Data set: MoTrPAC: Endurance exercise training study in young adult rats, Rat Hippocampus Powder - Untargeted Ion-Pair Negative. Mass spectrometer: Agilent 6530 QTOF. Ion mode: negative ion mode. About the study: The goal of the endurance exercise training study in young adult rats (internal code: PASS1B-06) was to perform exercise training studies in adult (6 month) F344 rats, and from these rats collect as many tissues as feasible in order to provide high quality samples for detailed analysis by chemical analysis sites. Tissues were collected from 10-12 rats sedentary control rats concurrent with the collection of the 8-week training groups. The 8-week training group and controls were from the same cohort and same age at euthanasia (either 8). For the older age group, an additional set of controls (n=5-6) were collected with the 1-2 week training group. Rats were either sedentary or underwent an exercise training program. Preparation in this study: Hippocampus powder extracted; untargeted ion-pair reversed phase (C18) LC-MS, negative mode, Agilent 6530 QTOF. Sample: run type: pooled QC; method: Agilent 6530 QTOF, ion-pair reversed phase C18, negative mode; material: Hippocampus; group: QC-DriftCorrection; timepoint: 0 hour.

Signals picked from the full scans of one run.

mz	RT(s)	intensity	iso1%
234.975	14	1.2e3	-
127.001	14	1.1e3	-
59.015	18	2.0e3	-
310.203	18	1.8e3	-
576.941	22	1.2e3	-
616.917	23	1.0e3	-
614.919	25	9.5e2	-
552.885	27	1.0e3	-
576.933	27	9.4e2	-
658.931	29	1.2e3	-
545.016	29	9.6e2	-
616.925	35	1.4e3	-
656.966	36	9.5e2	-
416.979	37	9.6e2	-
610.909	39	9.8e2	-
576.937	39	9.5e2	-
534.919	40	1.2e3	-
456.995	41	1.0e3	-
658.944	45	1.1e3	-
374.993	45	9.5e2	-
550.885	48	1.3e3	-
610.898	48	9.4e2	-
540.971	49	1.1e3	-
510.933	50	9.8e2	-
690.917	51	9.4e2	-
610.908	52	1.1e3	-
217.005	52	1.0e3	-
534.917	52	1.0e3	-
416.980	53	9.4e2	-
622.973	54	1.3e3	-
1037.929	57	2.2e3	-
116.928	58	2.1e3	-
574.955	58	9.9e2	-
682.959	60	4.5e3	-
1054.937	62	2.0e3	-
568.042	63	2.6e3	-
841.997	63	1.4e3	-
201.039	64	4.6e3	-
1132.944	64	4.4e3	-
1116.966	64	4.4e3	-
1036.961	64	4.2e3	-
1050.943	64	3.8e3	-
381.029	65	3.6e3	-
1052.938	65	2.2e3	-
1150.925	65	2.2e3	-
1147.461	65	2.1e3	-
897.022	65	1.8e3	-
1023.935	67	4.0e3	-
1155.439	67	4.0e3	93
1031.929	67	3.7e3	-
967.958	67	3.6e3	-
982.935	67	3.4e3	-
945.997	67	3.3e3	-
1115.438	67	3.3e3	162
1123.424	67	3.3e3	110
1129.915	67	3.3e3	-
940.863	67	3.1e3	-
1106.452	67	2.9e3	109
1057.458	67	2.7e3	84
1065.443	67	2.6e3	-
1188.444	67	2.6e3	-
159.001	67	2.6e3	-
1026.875	67	2.6e3	-
1131.467	67	2.4e3	131
1098.460	67	2.4e3	174
487.034	67	2.4e3	-
1017.449	67	2.1e3	159
536.952	67	2.0e3	-
1126.976	67	2.0e3	-
1049.464	67	2.0e3	164
1124.849	67	1.9e3	-
1180.459	67	1.9e3	-
783.060	67	1.9e3	-
950.911	67	1.9e3	-
748.899	67	1.7e3	-
830.905	68	4.6e3	-
844.881	68	4.4e3	-
1074.435	68	4.2e3	-
983.935	68	4.0e3	-
1097.956	68	3.9e3	107
1015.952	68	3.8e3	-
254.983	68	3.7e3	-
1179.958	68	3.6e3	-
602.991	68	3.5e3	-
1108.883	68	3.5e3	-
1048.965	68	3.4e3	96
1066.444	68	3.4e3	100
1197.440	68	3.3e3	134
1073.436	68	3.2e3	-
1163.429	68	3.2e3	225
934.934	68	3.1e3	-
1171.414	68	3.0e3	-
1114.434	68	2.9e3	-
354.965	68	2.8e3	-
1148.447	68	2.7e3	142
918.962	68	2.6e3	-
685.077	68	2.3e3	-
799.040	68	2.1e3	-
1010.030	68	2.1e3	-
966.955	68	1.9e3	-
